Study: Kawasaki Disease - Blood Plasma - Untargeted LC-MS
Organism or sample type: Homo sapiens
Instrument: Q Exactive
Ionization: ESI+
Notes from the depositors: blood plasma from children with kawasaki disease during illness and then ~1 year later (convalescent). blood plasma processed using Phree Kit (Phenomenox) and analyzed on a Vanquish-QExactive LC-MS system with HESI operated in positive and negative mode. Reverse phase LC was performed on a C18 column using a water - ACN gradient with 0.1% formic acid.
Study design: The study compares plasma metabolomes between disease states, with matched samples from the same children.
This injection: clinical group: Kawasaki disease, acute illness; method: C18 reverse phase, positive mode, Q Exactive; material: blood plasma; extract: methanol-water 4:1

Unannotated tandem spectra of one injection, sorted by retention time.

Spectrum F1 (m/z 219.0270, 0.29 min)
[[62.982, 2.7] | [80.948, 2.7] | [82.945, 100.0] | [90.977, 29.9] | [98.976, 6.4] | [116.986, 3.8] | [130.050, 5.1] | [134.997, 3.5] | [159.051, 10.4] | [177.062, 6.3]]

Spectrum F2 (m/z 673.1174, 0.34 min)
[[91.880, 4.7] | [91.885, 6.8] | [199.991, 9.0] | [204.025, 5.1] | [247.068, 5.1] | [255.034, 4.8] | [279.059, 4.9] | [315.080, 65.8] | [337.063, 100.0] | [381.027, 35.6]]

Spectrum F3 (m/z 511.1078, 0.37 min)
[[91.882, 8.8] | [186.198, 5.5] | [225.054, 10.8] | [243.066, 30.6] | [269.045, 10.8] | [287.056, 47.7] | [305.066, 14.2] | [331.046, 100.0] | [400.093, 5.6] | [454.046, 5.7]]

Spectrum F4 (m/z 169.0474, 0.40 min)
[[55.030, 1.8] | [70.040, 7.7] | [96.020, 1.7] | [98.035, 9.9] | [126.030, 34.6] | [141.041, 100.0] | [144.040, 1.9] | [151.025, 1.9] | [151.037, 2.2] | [152.009, 28.9]]

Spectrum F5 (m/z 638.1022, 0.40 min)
[[74.071, 4.8] | [132.066, 31.7] | [132.074, 5.1] | [160.061, 100.0] | [182.919, 5.8] | [226.188, 4.6] | [293.098, 54.6] | [405.910, 5.3]]

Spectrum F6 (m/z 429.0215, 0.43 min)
[[91.882, 14.1] | [199.075, 7.8] | [201.057, 6.8] | [225.056, 25.7] | [243.066, 24.7] | [269.045, 19.3] | [287.055, 47.7] | [305.065, 13.5] | [330.074, 6.9] | [331.046, 100.0]]

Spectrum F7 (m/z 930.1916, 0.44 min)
[[91.881, 6.8] | [91.886, 5.9] | [132.066, 22.6] | [153.074, 3.4] | [160.061, 82.7] | [247.094, 5.9] | [293.099, 100.0] | [309.801, 4.4] | [567.293, 4.6] | [680.895, 4.6]]

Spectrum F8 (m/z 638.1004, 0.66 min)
[[69.075, 5.8] | [132.066, 41.0] | [160.061, 100.0] | [241.256, 6.2] | [253.038, 6.1] | [293.099, 56.9] | [506.455, 7.1]]

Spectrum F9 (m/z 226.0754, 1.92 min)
[[163.112, 31.7] | [203.011, 33.6] | [212.015, 22.2] | [226.075, 100.0]]

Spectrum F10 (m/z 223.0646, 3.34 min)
[[57.198, 21.8] | [61.335, 19.9] | [83.803, 29.0] | [84.960, 60.6] | [87.248, 22.6] | [95.439, 22.0] | [121.479, 25.8] | [146.277, 26.5] | [176.033, 25.4] | [223.064, 100.0]]

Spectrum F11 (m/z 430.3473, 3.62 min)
[[163.143, 3.6] | [203.174, 4.9] | [216.182, 4.0] | [217.189, 4.5] | [245.154, 8.2] | [323.269, 6.0] | [341.278, 6.7] | [358.282, 25.7] | [359.289, 100.0] | [377.299, 45.6]]

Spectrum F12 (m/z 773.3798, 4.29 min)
[[57.951, 5.8] | [83.050, 9.3] | [138.021, 7.4] | [156.171, 8.0] | [175.016, 31.1] | [227.047, 8.8] | [275.066, 10.5] | [331.131, 100.0] | [387.194, 44.9] | [583.363, 7.5]]
